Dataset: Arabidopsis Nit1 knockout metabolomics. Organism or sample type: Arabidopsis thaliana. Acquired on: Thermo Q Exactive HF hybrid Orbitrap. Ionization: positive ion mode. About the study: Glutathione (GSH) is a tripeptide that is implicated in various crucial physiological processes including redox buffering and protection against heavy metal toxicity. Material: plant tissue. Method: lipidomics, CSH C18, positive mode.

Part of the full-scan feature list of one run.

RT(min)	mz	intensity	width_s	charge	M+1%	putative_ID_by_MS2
0.38	414.1614	1.4e7	2	-	-
0.38	595.1661	1.4e7	2	1	31
0.38	258.1101	1.3e7	1	1	9
0.38	399.1221	8.1e6	1	1	20
0.38	252.1086	6.5e6	2	-	-
0.39	196.0639	1.2e8	2	-	-
0.39	147.0764	5.2e7	2	1	6
0.39	130.0499	3.7e7	2	-	-	C5H8NO3+
0.39	311.1273	1.7e7	2	-	-
0.39	314.0919	1.0e7	1	-	-	C11H16N5O4S+
0.39	360.1502	6.8e6	2	1	12
0.39	234.0199	4.4e7	1	-	-
0.39	225.0759	2.1e7	2	1	13	Sinapic acid, C11H12O5 [M+H]+
0.39	207.0653	1.7e7	2	1	12	C11H11O4+
0.39	579.1713	9.8e6	2	1	28
0.39	404.1555	9.0e6	3	1	19
0.39	381.0798	7.2e6	2	1	11
0.40	425.0847	5.8e7	3	1	20
0.40	358.0901	1.4e7	1	1	13
0.40	829.2325	8.3e6	2	1	43
0.40	409.1108	7.6e6	2	1	19
0.40	441.1370	5.6e6	1	1	21
0.41	277.1662	2.3e7	2	1	16	C14H21N4O2+
0.41	631.1430	1.2e7	2	1	32
0.41	139.9148	1.0e7	1	-	-
0.41	131.1292	1.4e8	2	1	0	C5H14N4 [M+H]+
0.41	290.8474	1.0e7	1	-	-
0.41	132.1325	8.8e6	2	-	-
0.41	206.8861	6.5e6	1	-	-
0.43	163.1231	5.3e7	2	1	11
0.43	184.0195	4.9e7	2	1	7
0.43	146.0635	1.8e8	3	1	7	C6H12NOS+
0.43	129.0370	6.0e6	3	1	7	C6H9OS+
0.45	160.0791	1.6e7	3	1	8
0.45	457.1110	1.7e8	2	1	22
0.45	436.1816	5.5e7	2	1	20
0.45	130.1592	3.8e7	2	1	9	C8H20N+
0.45	155.1543	2.0e7	2	1	8
0.45	425.1574	1.4e7	3	1	17
0.45	369.1183	9.9e6	2	1	21	C17H21O9+
0.45	207.1381	7.7e6	2	1	14
0.45	575.1763	6.7e6	3	1	29
0.45	464.2129	6.3e6	2	1	19
0.45	344.0534	6.1e6	2	1	18
0.45	399.1532	5.7e6	2	1	19
0.46	441.1370	3.5e7	2	1	20
0.46	164.0199	2.4e7	2	1	5	C5H10NOS2+
0.46	229.1549	1.7e7	2	1	12	C11H21N2O3+
0.46	188.1105	1.5e7	2	1	9
0.46	160.0758	8.0e6	2	1	15	C10H10NO+
0.46	215.9915	1.2e7	2	-	-
0.47	178.0356	9.1e8	2	1	6	C6H12NOS2+
0.47	202.1262	9.9e7	2	1	11	9-methanesulfinylnonanenitrile, C10H19NOS [M+H]+
0.47	223.0935	3.7e7	2	1	7
0.47	355.0640	1.3e7	1	1	10
0.47	179.0349	1.1e7	2	1	13
0.47	374.0640	8.7e6	2	1	17	C16H17KNO7+
0.47	336.1080	6.6e6	2	1	20
0.48	192.0513	1.2e8	2	1	7	C7H14NOS2+
0.48	197.1175	2.4e7	2	1	12	Loliolide, C11H16O3 [M+H]+
0.49	186.2219	1.7e7	2	1	11	C12H28N+
0.49	237.1092	5.6e6	2	-	-
0.49	216.1960	1.2e7	2	1	14
0.51	244.1910	2.4e7	2	1	14	C13H26NO3+
0.51	226.1804	2.1e7	2	1	14
0.51	206.0671	2.0e7	2	1	8
0.51	289.2488	7.6e6	2	1	16	C15H33N2O3+
0.52	171.1493	2.8e7	2	1	10	C9H19N2O+
0.52	230.2117	6.7e6	2	1	14	C13H28NO2+
0.53	470.9643	9.5e6	2	1	12
0.53	468.9673	7.2e6	2	1	14
0.54	220.0826	7.4e7	2	1	8
0.54	158.0966	5.8e6	2	1	14
0.56	228.1961	3.1e7	3	1	14	C13H26NO2+
0.56	273.2539	6.7e6	3	1	16
0.58	234.0983	2.8e8	2	1	11
0.58	279.1567	2.8e7	2	1	11
0.65	225.1963	5.7e6	2	1	14	C13H24N2O [M+H]+
0.66	1049.3267	7.3e6	2	2	66
0.66	1049.0763	5.8e6	3	2	112
0.69	460.2698	1.4e7	2	1	29
0.69	432.2384	1.3e7	2	1	25
0.69	415.2119	1.0e7	2	1	25
0.69	301.2853	7.9e6	2	1	18
0.73	341.2803	4.4e7	2	1	20	CUDA (internal standard), C19H36N2O3 [M+H]+
0.76	293.2114	8.3e6	2	1	19	C18H29O3+
0.98	304.3002	5.7e6	3	1	23	C21H38N+
1.01	286.2743	1.3e7	3	1	17
1.02	452.3223	1.8e7	3	1	24
1.11	358.2017	1.1e7	3	1	22	C21H28NO4+
1.12	313.1438	1.6e7	3	1	19
1.15	269.2015	2.5e7	2	1	19	6PPD, C18H24N2 [M+H]+
1.15	797.4458	9.3e6	3	1	51
1.15	520.3405	6.4e6	3	1	27	LPC 18:2, C26H50NO7P [M+H]+
1.15	792.4905	6.0e6	3	1	48
1.20	399.2511	1.2e7	3	1	18	Tri(butoxyethyl)phosphate, C18H39O7P [M+H]+
1.20	409.2741	7.0e6	3	1	30	C27H37O3+
1.21	279.1594	1.6e8	3	1	18
1.21	149.0235	1.0e8	3	1	8	C8H5O3+
1.21	324.2173	5.2e7	3	1	19	C18H30NO4+
1.21	301.1414	3.0e7	3	1	16
1.21	205.0862	2.5e7	3	1	13	C12H13O3+
1.25	466.2935	1.2e7	3	1	25	LPE 17:1, C22H44NO7P [M+H]+
1.26	395.2773	7.4e6	3	1	24
1.26	418.3532	5.7e6	3	1	25
1.32	1045.0779	5.7e6	4	2	120
1.32	1045.3285	7.2e6	4	2	64
1.38	496.3405	8.4e6	3	1	26	LPC 16:0, C24H50NO7P [M+H]+
1.46	332.3316	7.5e6	3	1	25	C23H42N [M]+
1.49	367.2637	6.1e6	3	1	26	C25H35O2+
1.56	583.4156	6.8e6	5	1	41
1.61	284.3316	1.6e7	3	1	21
1.67	393.2793	8.2e6	3	1	30	C27H37O2+
1.68	375.2513	6.0e6	3	1	22
1.72	510.3561	8.2e7	3	1	28
1.72	532.3380	1.2e7	3	1	26
1.83	331.1908	1.1e7	2	1	21
1.83	149.0236	8.9e6	4	-	-	C8H5O3+
1.83	376.2488	5.8e6	2	1	23	C22H34NO4+
1.89	502.3169	5.4e7	3	1	32	C29H44NO6+
1.89	530.3485	4.1e7	3	1	36	C31H48NO6+
1.89	485.2904	2.2e7	3	1	33	C29H41O6+
1.89	507.2722	8.6e6	3	1	30
1.97	798.4929	1.1e7	3	1	49
2.17	583.4155	1.1e7	4	1	44
2.17	149.0236	6.5e6	10	-	-	C8H5O3+
2.18	601.4258	3.1e7	3	1	42	C40H57O4+
2.28	601.4255	3.0e7	3	1	43	C40H57O4+
2.28	623.4080	8.6e6	2	1	43	C40H56NaO4+
2.29	583.4155	3.1e7	3	1	44
2.29	565.4049	8.7e6	3	1	44	C40H53O2+
2.29	600.4177	7.4e6	4	-	-
2.39	600.4180	1.3e7	3	-	-
2.39	565.4048	1.1e7	3	1	46	C40H53O2+
2.39	270.3159	9.6e6	3	1	18	C18H40N+
2.39	623.4080	8.5e6	3	1	43	C40H56NaO4+
2.39	149.0236	6.9e6	15	-	-	C8H5O3+
2.40	601.4257	8.0e7	3	1	43	C40H57O4+
2.40	583.4155	2.8e7	3	1	43
2.40	297.2792	1.4e7	3	1	20
2.42	800.5086	2.1e7	3	1	45	C42H75NO11P+
2.54	826.5245	1.1e7	4	1	50
2.58	353.2667	5.5e7	3	1	21
2.58	149.0236	7.0e6	7	-	-	C8H5O3+
2.59	331.2847	1.2e7	3	1	21
2.59	348.3114	7.9e6	3	1	20	MG 16:0, C19H38O4 [M+NH4]+
2.60	638.4402	1.1e7	3	1	37	C32H65NO9P+
2.63	601.4261	9.9e7	3	1	43	C40H57O4+
2.65	784.4752	1.2e7	5	1	48	C41H71NO11P+
2.65	583.4155	9.0e6	5	1	46
2.68	783.4668	1.3e7	3	-	-
2.83	228.1962	8.4e6	3	1	14	C13H26NO2+
2.83	431.3850	7.7e6	3	1	27
2.84	149.0236	1.0e7	16	-	-	C8H5O3+
2.88	601.4261	7.6e7	3	1	43	C40H57O4+
2.89	785.4823	1.7e7	4	1	47
2.95	828.5400	3.7e7	3	1	49
2.96	601.4261	8.7e7	3	1	44	C40H57O4+
2.96	783.4667	1.7e7	3	1	50
2.98	228.1962	1.3e7	2	1	14	C13H26NO2+
3.00	367.2823	2.4e7	2	1	22
3.03	808.4749	6.2e6	2	1	44	C41H72NNaO11P+
3.04	786.4923	4.8e7	2	1	46
3.07	601.4261	6.6e7	4	1	45	C40H57O4+
3.08	1076.9016	7.4e6	2	3	178
3.09	311.2373	7.2e6	2	1	23	C22H31O+
3.11	585.4311	2.4e7	2	1	44	C40H57O3+
3.12	149.0236	1.4e7	13	-	-	C8H5O3+
3.13	284.2952	2.6e7	2	1	19
3.15	381.3003	3.4e7	2	1	25	C23H41O4+
3.15	811.4979	9.3e6	2	1	56
3.15	421.2927	1.4e8	3	1	25
3.15	778.5110	5.6e6	2	1	50
3.16	416.3375	2.5e8	2	1	25	C23H46NO5+
3.16	339.2898	2.0e7	2	1	23	C21H39O3+
3.16	783.4667	1.7e7	2	1	43
3.16	399.3110	8.9e6	3	1	24	C23H43O5+
3.17	444.3689	6.5e6	4	1	28
3.19	804.5399	2.0e7	2	1	49
3.21	601.4260	1.1e8	2	1	44	C40H57O4+
3.21	583.4154	1.0e7	3	1	45
3.23	785.4814	1.1e7	4	1	48
3.23	585.4311	1.1e7	2	1	42
3.24	762.4929	8.0e7	3	1	44
3.24	784.4744	1.1e7	2	-	-
3.24	130.1592	1.1e7	40	-	-	C8H20N+
3.26	813.5136	7.9e6	5	1	45
3.26	381.2980	3.3e8	3	1	23
3.26	611.4679	8.1e6	3	1	43
3.26	808.5584	7.0e6	3	1	48
3.26	130.1594	5.7e6	3	-	-	C8H20N+
3.27	359.3160	1.7e8	2	1	23	C21H43O4+
3.27	376.3427	1.6e8	2	1	24	MG 18:0, C21H42O4 [M+NH4]+
3.27	739.6072	4.3e7	2	1	51
3.27	341.3055	3.4e7	2	1	21	C21H41O3+
3.27	824.5528	8.2e6	2	1	54
3.27	267.2686	6.2e6	2	1	23
3.31	149.0236	2.2e7	4	-	-	C8H5O3+
3.31	811.4984	1.3e7	2	1	54
3.31	585.4312	1.7e7	2	1	44	C40H57O3+
3.32	817.4727	6.1e6	2	1	49
3.41	130.1593	1.1e7	10	-	-	C8H20N+
3.43	789.5134	1.2e7	3	1	52
3.45	391.2848	7.0e8	2	1	27
3.45	551.4258	6.7e8	2	1	44
3.45	149.0236	1.1e8	2	1	9	C8H5O3+
3.45	568.4276	5.4e7	2	-	-
3.45	279.1595	4.1e7	35	1	18
3.45	569.4337	3.9e7	2	1	32
3.45	613.4261	2.5e7	2	1	46	C41H57O4+
3.45	567.4204	1.8e7	2	-	-
3.45	436.3426	1.7e7	3	1	32
3.45	478.3899	1.5e7	2	1	30
3.45	585.4312	1.1e7	4	1	43	C40H57O3+
3.45	413.2666	9.7e6	3	1	25
3.45	533.4147	7.4e6	2	1	40
3.45	137.8536	6.5e6	2	-	-
3.45	796.5501	5.7e6	2	1	57
3.45	459.3624	5.7e6	2	1	46
3.48	371.3161	1.3e8	2	1	24	Di(2-ethylhexyl) adipate, C22H42O4 [M+H]+
3.48	388.3428	4.3e7	2	1	25	C22H42O4 [M+NH4]+
3.48	416.3740	1.4e7	2	1	26	C24H50NO4+
3.49	636.4610	8.6e6	2	1	36	C33H67NO8P+
3.50	856.5257	7.8e7	2	1	51
3.50	808.5541	1.4e7	2	1	48
3.50	338.3422	1.1e7	2	1	23
3.50	872.5297	1.1e7	2	1	49
3.50	595.4730	9.9e6	2	1	47	C39H63O4+
3.52	736.5011	2.2e7	2	1	45
3.52	741.4565	1.7e7	2	1	45
3.55	772.4899	6.3e6	2	1	50	C42H72NO8P [M+Na]+
3.55	750.5083	1.3e8	2	1	46	C42H72NO8P [M+H]+
3.56	931.5403	5.3e7	4	1	55
3.57	926.5856	2.0e8	2	1	55
3.58	585.4523	2.1e7	2	1	43	C37H61O5+
3.59	149.0236	1.7e7	2	-	-	C8H5O3+
3.59	790.5241	1.6e7	2	1	45
3.63	351.2689	1.3e7	3	1	28	C25H35O+
3.63	312.3266	7.5e6	2	1	21
3.65	767.4717	1.0e7	3	1	51
3.65	762.5167	7.2e6	3	1	46
3.68	338.3422	2.7e7	2	1	24
3.68	431.1793	2.3e7	2	1	28
3.69	149.0236	2.0e7	6	-	-	C8H5O3+
3.69	755.4717	1.5e7	2	1	48
3.69	750.5163	1.4e7	2	1	48
3.70	850.5972	7.6e6	3	1	56
3.70	791.5290	7.1e6	3	1	52
3.70	761.4977	9.9e6	2	1	46
3.72	764.5242	1.2e7	3	1	43
3.73	429.3733	1.1e7	3	1	33
3.73	186.0584	9.7e6	35	1	8
3.74	784.5503	7.5e6	4	1	47	C43H79NO9P+
3.75	858.5414	4.6e7	2	1	49
3.76	551.4259	9.4e7	3	1	43
3.76	568.4284	2.1e7	3	1	49
3.76	149.0236	1.8e7	5	-	-	C8H5O3+
3.76	874.5455	1.7e7	3	1	50	PI 36:5, C45H77O13P [M+NH4]+
3.76	597.4887	1.6e7	2	1	42
3.76	857.5192	6.0e6	3	-	-
3.77	377.2845	2.1e7	3	1	29
3.77	762.5131	8.3e6	3	1	46
3.79	738.5169	1.9e7	2	1	48
3.80	743.4721	2.0e7	3	1	47
3.80	158.0273	1.1e7	58	1	7
3.82	130.1593	1.2e7	26	-	-	C8H20N+
3.83	419.3161	4.2e7	7	1	29
3.83	464.3741	7.3e6	4	1	30
3.83	774.5054	5.8e6	2	1	49	C42H74NO8P [M+Na]+
3.83	752.5240	1.4e8	3	1	47	C42H75NO8P+
3.84	933.5559	3.3e7	2	1	55
3.85	928.6006	6.2e7	2	1	54
3.86	769.4859	4.5e7	2	1	46
3.86	792.5650	8.8e6	2	1	49
3.86	818.5554	8.0e6	2	1	50
3.87	764.5324	3.4e9	3	1	47
3.87	585.4521	5.0e8	3	1	43	C37H61O5+
3.87	335.2584	4.8e7	3	1	19	C21H35O3+
3.87	191.1294	3.3e7	3	2	13
3.87	567.4415	2.6e7	3	1	40	C37H59O4+
3.87	191.1350	2.5e7	3	2	12
3.87	747.5053	1.6e7	3	1	43
3.87	191.3799	1.6e7	3	-	-
3.87	191.3855	1.1e7	3	-	-
3.88	307.2270	3.5e7	3	1	21	C19H31O3+
3.90	551.4256	4.0e7	2	1	41
3.92	778.5393	1.9e9	3	1	49	C44H76NO8P [M+H]+
3.92	194.6312	2.0e7	3	2	13
3.92	194.6369	1.3e7	3	2	13
3.92	194.8819	9.4e6	2	-	-
3.92	194.8877	6.2e6	3	-	-
3.94	954.6164	8.3e8	3	1	58
3.94	613.4833	9.1e7	3	1	43	C39H65O5+
3.94	238.6495	8.8e6	3	2	19
3.95	959.5719	1.1e7	3	1	56
3.96	822.5657	6.2e6	3	1	41	C46H80NO9P [M+H]+
3.97	834.5409	1.7e8	2	1	48
3.97	130.1592	8.4e6	3	-	-	C8H20N+
3.97	934.6417	6.6e6	2	1	68
3.99	760.5136	6.0e8	3	1	44
3.99	571.4730	4.3e8	3	1	41	C37H63O4+
3.99	743.4872	1.5e8	3	1	44
3.99	740.5242	1.6e7	2	1	49	C41H75NO8P+
3.99	594.4737	7.3e6	3	-	-
3.99	397.3834	7.1e6	3	1	32
3.99	190.1248	6.1e6	3	-	-
4.00	788.5455	1.1e7	5	1	56
4.02	573.4865	1.1e8	3	1	38
4.02	850.5454	7.8e7	3	1	48	PI 34:3, C43H77O13P [M+NH4]+
4.02	766.5388	4.7e7	3	1	43
4.02	833.5189	3.6e7	3	-	-
4.02	818.5555	1.2e7	2	1	52
4.02	860.5576	6.8e6	4	1	44
4.02	790.5482	5.8e6	4	1	40
4.03	736.4928	1.0e8	2	1	44	PE 36:6, C41H70NO8P [M+H]+
4.04	734.5218	9.2e6	2	1	53
4.04	784.5497	9.0e6	3	1	51	C43H79NO9P+
4.05	876.5611	5.6e6	4	1	49
4.06	728.5241	5.5e7	2	1	44	C40H75NO8P+
4.06	904.6010	6.2e6	3	1	50
4.07	149.0236	1.9e7	11	1	9	C8H5O3+
4.07	820.5504	7.3e6	3	1	53
4.07	769.4874	6.0e6	5	1	49
4.09	939.5497	1.4e7	6	1	76
4.09	758.4981	1.3e7	3	1	48
4.10	186.0584	9.5e6	11	1	7
4.10	391.2848	6.1e6	17	1	25
4.10	279.1595	2.6e7	16	-	-
4.10	740.5323	1.9e7	3	1	46	C41H75NO8P+
4.10	745.4877	1.3e7	3	1	46
4.13	130.1592	1.2e7	12	-	-	C8H20N+
4.15	728.5239	8.2e7	3	1	43	C40H75NO8P+
4.15	935.5717	7.2e6	3	1	53
4.15	754.5395	2.7e8	3	1	46
4.16	762.5291	9.3e7	3	1	45	PG 34:3, C40H73O10P [M+NH4]+
4.16	573.4885	7.9e7	4	1	42
4.16	930.6161	2.9e7	3	1	52
4.17	745.5029	2.3e7	4	1	46	C40H73O10P [M+H]+
4.20	766.5479	1.3e9	2	1	49
4.20	587.4677	1.8e8	2	1	39
4.20	771.5019	5.4e7	2	1	45
4.20	569.4572	1.6e7	2	1	33	C37H61O4+
4.20	335.2584	1.5e7	2	1	22	C21H35O3+
4.20	794.5790	1.5e7	3	1	48
4.20	191.6333	1.3e7	2	2	12
4.20	309.2426	1.2e7	2	1	20	C19H33O3+
4.20	570.5100	1.2e7	2	1	36	C34H68NO5+
4.20	191.6390	8.9e6	2	2	12
4.20	749.5198	6.5e6	2	1	44
4.20	191.8840	6.4e6	2	-	-
4.21	732.5631	4.7e7	2	1	44	C40H77NO10 [M+H]+
4.21	337.2740	6.5e6	2	1	23
4.24	780.5555	3.2e9	4	1	48	C44H78NO8P [M+H]+
4.24	195.1352	3.3e7	4	2	12
4.24	195.1410	2.2e7	4	2	13
4.24	195.3858	1.6e7	4	-	-
4.24	195.3916	1.0e7	4	-	-
4.24	474.4160	1.1e7	3	1	41	DG 24:0, C27H52O5 [M+NH4]+
4.27	956.6316	2.0e8	3	1	58
4.27	712.4937	8.0e6	5	1	59
4.27	570.5103	7.7e6	2	1	33	C34H68NO5+
4.28	836.5563	7.2e7	3	1	46
4.28	615.4918	4.3e7	4	1	22
4.28	797.5179	2.1e7	4	1	54
4.28	796.5754	1.6e7	3	-	-
4.28	451.3576	5.9e6	2	1	35
4.29	335.2583	5.3e7	3	1	23
4.30	792.5635	2.9e9	4	1	50
4.30	613.4833	3.8e8	4	1	43	C39H65O5+
4.30	198.1371	2.9e7	4	2	15
4.30	198.1430	2.1e7	4	2	13
4.30	198.3877	1.5e7	4	-	-
4.30	775.5374	1.3e7	4	1	46
4.30	595.4726	2.0e7	4	1	40	C39H63O4+
4.30	198.3936	1.0e7	4	-	-
4.32	573.4886	2.6e8	3	1	42
4.32	745.5029	7.7e7	3	1	40	C40H73O10P [M+H]+
4.32	742.5396	4.5e7	4	1	52	C41H76NO8P [M+H]+
4.32	820.5959	1.3e7	6	1	55
4.32	149.0235	1.2e7	2	-	-	C8H5O3+
4.32	850.5980	6.0e6	3	1	56
4.33	762.5292	2.7e8	3	1	44	PG 34:3, C40H73O10P [M+NH4]+
4.35	575.5039	1.0e8	3	1	40
4.36	852.5609	6.6e7	3	1	47	PI 34:2, C43H79O13P [M+NH4]+
4.36	806.5705	3.8e7	2	1	52	C46H81NO8P+
4.36	835.5344	3.6e7	3	1	47	C43H79O13P [M+H]+
4.36	768.5547	3.9e7	4	1	47
4.37	738.5084	4.9e8	3	1	45	PE 36:5, C41H72NO8P [M+H]+
4.37	982.6475	4.8e7	2	1	58
4.37	752.5232	7.9e6	3	1	50
4.38	816.5170	5.9e6	2	1	50
4.39	754.5404	2.1e7	4	1	47	MGDG 33:4, C42H72O10 [M+NH4]+
4.40	987.6030	6.6e6	4	1	67
4.41	730.5397	7.0e7	3	1	44	C40H77NO8P+
4.41	822.5656	1.1e7	3	1	53	C46H80NO9P [M+H]+
4.42	797.5187	5.7e6	5	1	51
4.43	760.5143	1.8e7	4	1	44	PS 34:2, C40H74NO10P [M+H]+
4.43	688.4923	7.8e6	10	1	44	C37H71NO8P+
4.45	404.7785	6.0e6	3	2	53
4.45	186.0584	9.9e6	11	1	8
